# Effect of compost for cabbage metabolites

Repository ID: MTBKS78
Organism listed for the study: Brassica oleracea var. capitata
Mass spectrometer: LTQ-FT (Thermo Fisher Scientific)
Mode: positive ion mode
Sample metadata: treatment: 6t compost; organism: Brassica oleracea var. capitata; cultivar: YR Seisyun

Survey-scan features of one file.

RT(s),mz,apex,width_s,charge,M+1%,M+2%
1733,188.019,2.1e4,81,-,-,-
1733,249.206,2.0e4,38,-,-,-
1733,559.363,1.1e4,77,-,-,-
1733,469.348,8.7e3,68,-,-,-
1733,324.207,8.2e3,22,-,-,-
1737,188.016,2.2e4,111,-,-,-
1737,405.447,1.2e4,70,-,-,-
1737,224.185,1.1e4,9,-,-,-
1737,207.159,7.6e3,22,-,-,-
1748,810.452,1.3e4,136,-,-,-
1748,540.593,9.3e3,194,-,-,-
1752,241.074,1.1e4,24,-,-,-
1752,1126.684,9.0e3,20,-,-,-
1755,308.000,1.9e4,49,-,-,-
1755,810.954,1.1e4,41,-,-,-
1755,611.264,8.4e3,89,-,-,-
1757,381.035,3.3e4,40,-,-,-
1757,142.097,1.1e4,24,-,-,-
1757,189.019,9.1e3,26,-,-,-
1759,249.206,2.0e4,24,-,-,-
1759,379.034,1.8e4,31,-,-,-
1763,241.074,1.4e4,29,-,-,-
1765,380.040,1.3e4,20,-,-,-
1765,1119.765,8.3e3,53,-,-,-
1768,382.029,2.6e4,62,-,-,-
1768,224.185,1.5e4,17,-,-,-
1768,198.185,1.1e4,42,-,-,-
1770,811.902,1.3e4,42,-,-,-
1770,117.590,1.2e4,49,-,-,-
1772,189.018,1.1e4,53,-,-,-
1772,1141.656,1.0e4,51,-,-,-
1772,391.284,7.4e3,23,-,-,-
1773,309.997,1.5e4,33,-,-,-
1773,540.603,1.3e4,34,-,-,-
1773,189.015,1.3e4,40,-,-,-
1773,612.289,1.1e4,42,-,-,-
1775,470.356,2.7e4,32,-,-,-
1775,223.543,1.1e4,17,-,-,-
1777,1126.686,1.0e4,20,-,-,-
1779,495.114,1.7e4,86,-,-,-
1779,224.185,1.6e4,13,-,-,-
1782,610.273,2.4e4,11,-,-,-
1782,142.097,1.0e4,25,-,-,-
1784,541.281,2.9e4,53,-,-,-
1784,308.000,1.8e4,33,-,-,-
1786,1133.741,9.6e3,27,-,-,-
1786,267.235,9.5e3,19,-,-,-
1788,189.018,1.7e4,20,-,-,-
1788,1118.764,8.5e3,21,-,-,-
1792,539.624,1.3e4,17,-,-,-
1792,359.749,1.2e4,18,-,-,-
1792,405.209,9.6e3,31,-,-,-
1792,304.646,9.3e3,18,-,-,-
1795,235.184,2.0e4,11,-,-,-
1795,249.206,1.8e4,11,-,-,-
1795,224.185,1.7e4,15,-,-,-
1795,142.097,1.3e4,64,-,-,-
1795,1104.704,1.2e4,22,-,-,-
1797,811.401,2.8e4,95,-,-,-
1799,1141.656,1.3e4,87,-,-,-
1799,379.043,8.2e3,22,-,-,-
1801,189.019,1.0e4,10,-,-,-
1801,143.118,9.4e3,23,-,-,-
1803,381.035,3.3e4,20,-,-,-
1803,249.206,1.6e4,40,-,-,-
1803,818.897,8.3e3,21,-,-,-
1805,1146.752,9.8e3,59,-,-,-
1807,224.185,1.7e4,13,-,-,-
1807,1495.762,1.2e4,19,-,-,-
1807,640.286,1.0e4,13,-,-,-
1810,188.019,2.0e4,38,-,-,-
1810,199.029,1.1e4,40,-,-,-
1810,315.093,9.3e3,53,-,-,-
1812,629.260,2.0e4,9,-,-,-
1812,1123.597,1.3e4,189,-,-,-
1812,843.452,1.2e4,34,-,-,-
1812,198.185,1.2e4,17,-,-,-
1814,405.196,1.5e4,68,-,-,-
1814,309.997,1.4e4,26,-,-,-
1814,1118.763,9.6e3,26,-,-,-
1814,819.415,9.6e3,110,-,-,-
1814,1123.717,9.2e3,66,-,-,-
1816,381.035,3.3e4,13,-,-,-
1816,189.017,1.4e4,24,-,-,-
1816,693.449,1.0e4,24,-,-,-
1818,223.544,1.0e4,29,-,-,-
1818,811.878,9.7e3,55,-,-,-
1820,493.117,1.8e4,72,-,-,-
1820,726.345,1.1e4,24,-,-,-
1822,380.038,1.5e4,44,-,-,-
1822,304.646,7.8e3,24,-,-,-
1826,189.015,1.5e4,38,-,-,-
1826,117.590,1.3e4,47,-,-,-
1826,626.279,8.5e3,19,-,-,-
1828,405.459,7.5e3,51,-,-,-
1830,610.273,2.1e4,48,-,-,-
1830,235.173,7.7e3,89,-,-,-
1832,559.363,1.1e4,47,-,-,-
1832,198.185,1.1e4,29,-,-,-
1835,545.944,1.2e4,34,-,-,-
1837,381.035,3.3e4,22,-,-,-
1837,249.206,1.8e4,13,-,-,-
1839,308.000,1.6e4,36,-,-,-
1839,612.289,1.3e4,33,-,-,-
1841,551.853,1.9e4,49,-,-,-
1841,810.954,1.1e4,19,-,-,-
1841,1120.656,7.3e3,27,-,-,-
1843,309.997,1.3e4,20,-,-,-
1843,559.341,7.6e3,24,-,-,-
1843,236.177,7.5e3,20,-,-,-
1845,540.939,1.8e4,17,-,-,-
1845,143.118,1.1e4,26,-,-,-
1848,541.281,2.5e4,35,-,-,-
1848,189.018,1.3e4,31,-,-,-
1852,470.356,3.0e4,85,-,-,-
1852,117.589,1.1e4,22,-,-,-
1852,223.545,1.1e4,24,-,-,-
1856,199.029,1.4e4,19,-,-,-
1856,726.377,1.1e4,26,-,-,-
1858,224.185,1.6e4,17,-,-,-
1858,811.903,1.6e4,18,-,-,-
1858,379.029,1.4e4,84,-,-,-
1858,812.419,1.3e4,134,-,-,-
1858,1126.685,1.2e4,30,-,-,-
1861,244.191,2.9e4,9,-,-,-
1861,540.604,1.1e4,26,-,-,-
1861,811.876,7.8e3,62,-,-,-
1863,559.363,9.7e3,40,-,-,-
1863,304.646,9.2e3,24,-,-,-
1863,1120.650,7.7e3,20,-,-,-
1865,188.020,2.1e4,13,-,-,-
1867,381.035,3.2e4,37,-,-,-
1867,382.029,2.8e4,11,-,-,-
1867,378.017,7.7e3,30,-,-,-
1869,811.440,8.4e3,30,-,-,-
1871,224.185,1.5e4,30,-,-,-
1878,810.956,7.5e3,19,-,-,-
1880,811.919,4.1e4,838,-,-,-
1880,377.047,9.4e3,36,-,-,-
1880,142.097,9.3e3,36,-,-,-
1882,1133.741,1.5e4,51,-,-,-
1882,117.590,9.9e3,22,-,-,-
1883,1121.729,2.0e4,19,-,-,-
1883,540.927,1.1e4,9,-,-,-
1883,239.212,1.0e4,32,-,-,-
1886,304.641,2.0e4,705,-,-,-
1888,382.029,2.4e4,19,-,-,-
1888,834.907,1.1e4,23,-,-,-
1890,304.646,1.0e4,16,-,-,-
1892,551.351,3.2e4,36,-,-,-
1892,189.015,1.2e4,10,-,-,-
1894,609.235,7.9e3,29,-,-,-
1894,657.265,7.6e3,12,-,-,-
1896,382.029,2.4e4,12,-,-,-
1896,377.032,1.7e4,396,-,-,-
1896,189.018,1.3e4,31,-,-,-
1896,241.074,1.2e4,25,-,-,-
1896,1124.723,8.5e3,36,-,-,-
1898,224.185,1.1e4,17,-,-,-
1898,189.020,7.4e3,12,-,-,-
1900,188.021,1.3e4,43,-,-,-
1902,1146.753,1.4e4,23,-,-,-
1904,1141.657,1.0e4,10,-,-,-
1906,1034.508,2.3e4,17,-,-,-
1906,198.185,1.3e4,61,-,-,-
1906,117.590,1.2e4,23,-,-,-
1906,207.159,9.7e3,10,-,-,-
1906,811.440,7.9e3,12,-,-,-
1908,381.035,3.8e4,44,-,-,-
1908,1103.621,8.9e3,13,-,-,-
1912,382.029,2.4e4,37,-,-,-
1914,309.997,1.8e4,19,-,-,-
1914,843.454,1.0e4,41,-,-,-
1914,693.449,8.2e3,21,-,-,-
1916,610.274,1.8e4,53,-,-,-
1916,1102.621,1.1e4,94,-,-,-
1916,223.549,1.1e4,30,-,-,-
1916,559.363,1.0e4,32,-,-,-
1916,819.415,7.5e3,14,-,-,-
1916,378.017,7.4e3,89,-,-,-
1918,834.407,1.3e4,19,-,-,-
1918,223.545,1.1e4,49,-,-,-
1918,1101.763,7.8e3,12,-,-,-
1920,1495.760,1.7e4,109,-,-,-
1920,469.348,1.5e4,67,-,-,-
1920,142.097,1.3e4,23,-,-,-
1920,189.017,1.3e4,85,-,-,-
1922,188.016,2.2e4,50,-,-,-
1922,249.206,2.0e4,14,-,-,-
1922,811.902,1.2e4,39,-,-,-
1922,241.074,1.1e4,60,-,-,-
1922,235.173,7.8e3,156,-,-,-
1924,540.604,1.0e4,54,-,-,-
1928,926.467,2.3e4,10,-,-,-
1928,224.185,1.6e4,35,-,-,-
1928,391.284,7.6e3,22,-,-,-
1930,117.590,9.9e3,52,-,-,-
1932,551.853,2.1e4,26,-,-,-
1932,610.273,1.9e4,20,-,-,-
1932,1004.499,1.6e4,8,-,-,-
1932,308.000,1.6e4,65,-,-,-
1932,1133.741,1.1e4,22,-,-,-
1934,811.877,7.5e3,48,-,-,-
1936,405.209,8.4e3,90,-,-,-
1938,377.032,1.3e4,20,-,-,-
1940,1119.764,9.4e3,22,-,-,-
1940,609.234,8.5e3,58,-,-,-
1942,249.206,2.1e4,16,-,-,-
1942,315.093,1.2e4,26,-,-,-
1950,381.035,3.2e4,26,-,-,-
1950,693.448,1.2e4,18,-,-,-
1950,1118.764,9.1e3,34,-,-,-
1950,377.048,7.8e3,28,-,-,-
1950,469.363,7.4e3,16,-,-,-
1954,610.305,1.1e4,16,-,-,-
1954,142.097,1.0e4,46,-,-,-
1954,304.644,8.5e3,32,-,-,-
1954,379.045,8.5e3,44,-,-,-
1956,811.902,2.0e4,32,-,-,-
1956,810.954,8.6e3,54,-,-,-
1958,304.646,7.9e3,50,-,-,-
1960,540.593,1.1e4,149,-,-,-
1960,611.263,8.0e3,46,-,-,-
1962,382.029,2.9e4,32,-,-,-
1962,308.000,2.1e4,54,-,-,-
1962,309.997,2.1e4,32,-,-,-
1964,249.206,2.0e4,28,-,-,-
1964,1126.686,1.1e4,72,-,-,-
1964,497.112,8.3e3,12,-,-,-
1966,266.231,2.0e4,10,-,-,-
1968,224.185,1.5e4,32,-,-,-
1970,810.436,1.9e4,116,-,-,-
1972,381.035,3.4e4,10,-,-,-
1974,304.645,9.9e3,52,-,-,-
1976,834.522,1.0e4,28,-,-,-
1976,405.459,7.9e3,16,-,-,-
1978,610.273,2.0e4,88,-,-,-
1978,267.235,1.0e4,20,-,-,-
1979,249.206,2.1e4,8,-,-,-
1984,382.029,2.3e4,24,-,-,-
1984,188.017,2.1e4,42,-,-,-
1984,224.185,1.6e4,26,-,-,-
1985,189.018,1.6e4,20,-,-,-
1987,381.035,2.8e4,14,-,-,-
1987,1124.724,7.7e3,36,-,-,-
1991,810.954,9.7e3,48,-,-,-
1991,469.361,9.3e3,20,-,-,-
1991,189.020,8.2e3,24,-,-,-
1991,1101.763,7.3e3,18,-,-,-
1995,267.236,8.9e3,22,-,-,-
1998,315.093,1.3e4,20,-,-,-
1998,377.047,9.3e3,18,-,-,-
2002,189.015,1.6e4,95,-,-,-
2003,249.206,1.9e4,50,-,-,-
2003,117.589,1.5e4,59,-,-,-
2003,1016.499,1.5e4,16,-,-,-
2003,224.185,1.3e4,8,-,-,-
2003,850.543,1.1e4,40,-,-,-
2003,811.875,9.2e3,12,-,-,-
2003,239.212,9.1e3,24,-,-,-
2003,726.345,8.8e3,32,-,-,-
2008,380.037,2.0e4,14,-,-,-
2008,189.017,1.3e4,52,-,-,-
2008,469.339,1.1e4,135,-,-,-
2008,612.290,7.5e3,8,-,-,-
2010,1126.688,1.0e4,20,-,-,-
2016,316.278,3.9e4,10,-,-,-
2016,811.903,1.4e4,34,-,-,-
2016,223.546,1.3e4,24,-,-,-
2016,843.453,1.2e4,34,-,-,-
2017,381.035,3.2e4,20,-,-,-
2017,188.016,2.4e4,48,-,-,-
2017,1118.764,1.2e4,105,-,-,-
2019,540.928,1.1e4,30,-,-,-
2019,1104.706,9.1e3,13,-,-,-
2019,304.646,7.8e3,40,-,-,-
2021,541.280,2.7e4,16,-,-,-
2021,198.185,1.0e4,54,-,-,-
2021,223.543,8.3e3,26,-,-,-
2023,188.020,1.9e4,22,-,-,-
2023,304.634,1.9e4,64,-,-,-
2023,810.451,1.3e4,32,-,-,-
2023,377.046,1.1e4,22,-,-,-
2023,405.209,8.1e3,34,-,-,-
2025,726.345,1.2e4,28,-,-,-
2027,380.022,2.8e4,684,1,28,-
2027,188.019,2.2e4,67,-,-,-
2027,117.590,1.1e4,22,-,-,-
2029,612.288,9.7e3,20,-,-,-
2032,381.035,3.5e4,30,-,-,-
2032,189.018,1.4e4,48,-,-,-
2032,309.997,1.2e4,26,-,-,-
2034,1034.511,1.5e4,12,-,-,-
2034,143.118,9.1e3,20,-,-,-
2036,266.232,4.8e4,112,-,-,-
2036,811.877,9.0e3,40,-,-,-
2038,224.185,1.5e4,44,-,-,-
2038,834.521,1.3e4,29,-,-,-
2038,117.590,1.2e4,64,-,-,-
2038,199.029,9.4e3,14,-,-,-
2040,818.412,2.1e4,38,-,-,-
2042,379.029,1.4e4,46,-,-,-
2042,810.954,8.4e3,43,-,-,-
2042,379.043,7.6e3,28,-,-,-
2044,249.206,2.1e4,26,-,-,-
2044,811.376,2.0e4,684,-,-,-
2044,188.020,1.7e4,10,-,-,-
2044,304.646,8.3e3,30,-,-,-
2046,625.275,2.1e4,665,-,-,-
2046,1119.647,1.5e4,170,-,-,-
2046,1495.764,1.5e4,111,-,-,-
2047,382.029,2.7e4,56,-,-,-
2049,810.899,4.9e4,333,2,59,-
2049,308.000,1.9e4,42,-,-,-
2049,608.267,1.4e4,29,-,-,-
2053,811.441,8.3e3,31,-,-,-
2055,612.289,1.3e4,33,-,-,-
2057,1102.739,8.4e3,29,-,-,-
2059,540.939,1.5e4,14,-,-,-
2059,546.277,1.4e4,12,-,-,-
2059,224.185,1.2e4,19,-,-,-
2059,142.097,8.5e3,21,-,-,-
2059,611.264,8.0e3,47,-,-,-
2061,382.029,2.6e4,17,-,-,-
2063,1146.753,1.9e4,8,-,-,-
2063,1119.767,1.1e4,21,-,-,-
2063,1123.750,9.7e3,42,-,-,-
2063,657.264,9.3e3,37,-,-,-
2063,379.045,8.9e3,19,-,-,-
2065,315.093,1.8e4,38,-,-,-
2065,309.997,1.7e4,29,-,-,-
2065,1101.735,1.4e4,13,-,-,-
2067,545.944,1.0e4,21,-,-,-
2069,188.019,2.1e4,23,-,-,-
2069,188.017,2.0e4,33,-,-,-
2069,249.206,1.9e4,17,-,-,-
2069,726.344,7.8e3,13,-,-,-
2071,267.236,9.0e3,7,-,-,-
2071,304.646,7.9e3,35,-,-,-
2073,198.185,1.1e4,11,-,-,-
2075,381.035,3.3e4,38,1,20,-
2075,382.029,2.5e4,38,-,-,-
2075,926.466,1.8e4,8,-,-,-
2075,641.270,1.8e4,78,-,-,-
2075,308.000,1.7e4,34,-,-,-
2075,188.021,1.5e4,29,-,-,-
2075,117.590,1.1e4,17,-,-,-
2075,610.305,1.1e4,71,-,-,-
2076,309.997,1.4e4,33,-,-,-
2076,117.589,1.2e4,42,-,-,-
2076,708.468,9.4e3,36,-,-,-
2076,405.201,9.1e3,80,-,-,-
2078,249.206,1.9e4,19,-,-,-
2078,850.544,1.2e4,15,-,-,-
2080,198.185,1.2e4,25,-,-,-
2080,640.286,8.9e3,54,-,-,-
2082,381.037,2.8e4,11,1,23,-
2082,117.590,9.7e3,35,-,-,-
2084,541.281,2.8e4,60,-,-,-
2084,188.016,2.2e4,30,-,-,-
2086,189.019,1.1e4,44,-,-,-
2088,811.401,2.8e4,35,-,-,-
2088,693.449,1.6e4,114,-,-,-
2088,608.267,1.3e4,61,-,-,-
2088,540.604,1.2e4,43,-,-,-
2088,159.148,8.9e3,7,-,-,-
2088,1124.722,8.5e3,104,-,-,-
2090,380.037,1.7e4,27,-,-,-
2090,728.365,9.6e3,57,-,-,-
2090,405.208,9.4e3,9,-,-,-
2091,632.363,1.3e4,10,-,-,-
2093,228.196,2.7e4,21,-,-,-
2093,1062.540,1.0e4,19,-,-,-
2093,597.326,7.6e3,12,-,-,-
2095,469.347,1.1e4,15,-,-,-
2095,235.173,9.4e3,72,-,-,-
2097,1124.611,1.1e4,15,-,-,-
2097,810.954,8.5e3,34,-,-,-
2099,381.035,3.7e4,19,-,-,-
2099,609.234,1.0e4,98,-,-,-
2101,249.206,1.7e4,20,-,-,-
2101,1495.765,1.5e4,80,-,-,-
2101,1119.767,8.9e3,31,-,-,-
2101,609.320,8.1e3,17,-,-,-
2103,223.545,1.2e4,24,-,-,-
2103,1120.662,8.0e3,14,-,-,-
2105,308.000,2.4e4,22,-,-,-
2105,304.646,1.4e4,28,-,-,-
2107,188.016,2.1e4,12,-,-,-
2107,315.093,1.6e4,24,-,-,-
2107,1104.704,1.1e4,96,-,-,-
2109,241.074,1.6e4,130,-,-,-
2109,1118.764,1.0e4,28,-,-,-
2111,1101.735,1.2e4,36,-,-,-
2113,143.118,8.6e3,12,-,-,-
2115,189.018,1.5e4,78,-,-,-
2115,1118.796,7.5e3,26,-,-,-
2117,315.093,1.8e4,28,-,-,-
2117,540.939,1.5e4,30,-,-,-
2117,198.185,1.2e4,18,-,-,-
